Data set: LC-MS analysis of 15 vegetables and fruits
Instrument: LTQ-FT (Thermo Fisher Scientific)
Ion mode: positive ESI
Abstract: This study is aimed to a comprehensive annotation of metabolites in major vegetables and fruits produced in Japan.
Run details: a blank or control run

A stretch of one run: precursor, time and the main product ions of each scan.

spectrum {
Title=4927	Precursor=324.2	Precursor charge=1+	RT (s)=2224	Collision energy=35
MZ	RA
268.1	32
269.1	100
307.2	5
}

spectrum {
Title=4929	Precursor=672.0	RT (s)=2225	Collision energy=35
MZ	RA
349.7	51
473.2	75
503.1	60
580.9	50
596.5	100
612.5	86
626.5	61
635.6	51
636.3	71
653.8	96
}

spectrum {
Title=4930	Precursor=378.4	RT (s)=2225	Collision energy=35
MZ	RA
297.2	9
307.3	6
333.1	100
336.9	4
360.1	7
361.1	15
}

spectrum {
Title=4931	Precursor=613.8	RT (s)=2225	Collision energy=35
MZ	RA
231.3	26
305.4	100
307.0	87
307.7	35
415.0	94
473.2	30
550.8	49
568.9	36
596.4	39
613.6	47
}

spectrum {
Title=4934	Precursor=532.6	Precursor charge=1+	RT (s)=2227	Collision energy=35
MZ	RA
282.3	100
283.4	13
335.4	9
360.0	8
445.3	11
472.7	8
503.3	7
514.7	22
515.3	14
532.7	20
}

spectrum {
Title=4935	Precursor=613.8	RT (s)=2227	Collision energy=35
MZ	RA
305.4	33
306.4	27
307.3	100
308.6	26
339.3	22
349.6	38
431.5	28
455.3	29
567.8	66
573.4	20
}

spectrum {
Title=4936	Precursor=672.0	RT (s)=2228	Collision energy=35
MZ	RA
278.7	36
397.0	41
429.6	42
473.3	38
513.1	28
563.9	81
625.6	73
636.1	52
653.9	100
657.3	27
}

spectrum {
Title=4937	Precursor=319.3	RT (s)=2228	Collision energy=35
MZ	RA
116.9	26
141.1	27
179.0	100
256.1	35
272.9	17
277.9	18
282.9	17
300.9	60
301.5	30
307.1	14
}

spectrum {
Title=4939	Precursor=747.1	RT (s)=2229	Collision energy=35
MZ	RA
370.3	16
548.6	18
588.3	61
641.6	19
650.7	21
653.3	17
692.8	15
706.8	83
729.3	100
730.0	23
}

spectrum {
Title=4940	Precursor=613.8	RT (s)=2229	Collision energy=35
MZ	RA
279.9	20
305.2	38
307.3	100
308.7	22
314.7	19
349.3	47
358.1	22
558.7	20
568.9	87
604.8	35
}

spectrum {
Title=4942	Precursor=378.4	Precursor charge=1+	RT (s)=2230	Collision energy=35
MZ	RA
315.0	4
333.0	100
360.5	10
361.3	6
}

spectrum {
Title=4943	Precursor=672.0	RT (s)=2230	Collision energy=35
MZ	RA
354.1	60
398.4	73
427.0	67
455.2	95
473.2	63
515.9	100
585.9	73
603.2	67
607.9	58
655.1	58
}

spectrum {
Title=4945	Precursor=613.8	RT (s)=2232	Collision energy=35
MZ	RA
306.7	35
307.4	100
371.2	55
375.2	34
418.0	35
556.3	46
564.7	40
567.0	34
595.1	79
596.7	33
}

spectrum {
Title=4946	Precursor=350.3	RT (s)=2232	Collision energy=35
MZ	RA
165.0	19
207.4	8
209.1	10
269.2	24
287.1	40
304.4	22
305.1	100
323.2	9
332.0	37
333.0	47
}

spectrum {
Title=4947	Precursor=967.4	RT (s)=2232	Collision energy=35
MZ	RA
685.2	53
891.9	31
908.0	100
921.2	84
946.0	47
}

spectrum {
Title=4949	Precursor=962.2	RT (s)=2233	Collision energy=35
MZ	RA
550.2	35
596.4	100
800.8	69
}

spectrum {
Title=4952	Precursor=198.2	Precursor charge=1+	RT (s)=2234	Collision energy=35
MZ	RA
68.8	56
80.8	51
82.9	100
92.8	46
94.9	48
96.9	87
99.9	38
107.0	55
110.9	40
121.0	46
}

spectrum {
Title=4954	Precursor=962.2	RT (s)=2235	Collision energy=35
MZ	RA
825.0	100
}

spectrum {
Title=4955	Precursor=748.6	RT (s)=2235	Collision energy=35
MZ	RA
291.3	24
506.3	33
546.1	42
565.1	37
668.5	26
689.3	100
702.9	43
729.7	25
730.9	45
734.4	62
}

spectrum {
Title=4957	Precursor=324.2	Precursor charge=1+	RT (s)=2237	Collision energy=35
MZ	RA
268.1	100
}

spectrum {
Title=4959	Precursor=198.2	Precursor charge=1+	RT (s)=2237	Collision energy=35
MZ	RA
68.8	42
80.9	46
82.8	100
93.0	46
94.9	57
97.0	90
99.9	30
107.0	51
110.9	33
121.0	50
}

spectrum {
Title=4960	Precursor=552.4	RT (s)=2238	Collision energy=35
MZ	RA
292.3	46
344.2	53
506.1	91
507.3	77
510.9	55
516.1	69
533.7	69
534.7	74
535.4	100
536.5	77
}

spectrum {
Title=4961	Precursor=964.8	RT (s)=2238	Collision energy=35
MZ	RA
681.3	34
787.3	100
797.7	18
928.6	23
}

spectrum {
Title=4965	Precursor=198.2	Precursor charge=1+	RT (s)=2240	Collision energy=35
MZ	RA
68.9	55
80.9	55
82.9	100
92.8	55
94.9	54
97.0	99
107.0	66
110.9	48
120.9	53
180.1	44
}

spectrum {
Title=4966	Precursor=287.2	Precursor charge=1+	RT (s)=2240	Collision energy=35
MZ	RA
149.1	18
163.0	12
175.0	12
215.0	13
227.2	18
241.0	16
245.1	29
246.0	22
259.2	15
269.1	100
}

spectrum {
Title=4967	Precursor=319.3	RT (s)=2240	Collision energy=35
MZ	RA
117.0	15
140.9	8
179.0	100
198.7	9
256.3	10
257.1	16
272.9	20
273.9	12
277.8	16
301.1	48
}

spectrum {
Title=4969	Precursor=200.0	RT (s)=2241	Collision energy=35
MZ	RA
158.8	100
182.1	6
}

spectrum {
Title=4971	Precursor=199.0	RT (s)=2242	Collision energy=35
MZ	RA
80.8	28
82.9	56
92.9	26
95.0	36
96.9	55
106.9	36
110.9	40
121.0	56
157.9	100
181.0	41
}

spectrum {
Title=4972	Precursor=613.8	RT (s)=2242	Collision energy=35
MZ	RA
199.1	43
260.3	43
307.4	100
349.3	56
397.0	86
466.2	38
542.6	40
595.5	35
605.3	56
613.8	42
}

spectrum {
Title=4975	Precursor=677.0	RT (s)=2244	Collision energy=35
MZ	RA
492.9	56
501.2	26
612.3	100
616.2	57
621.6	40
624.6	25
630.9	37
645.8	29
650.5	37
658.6	39
}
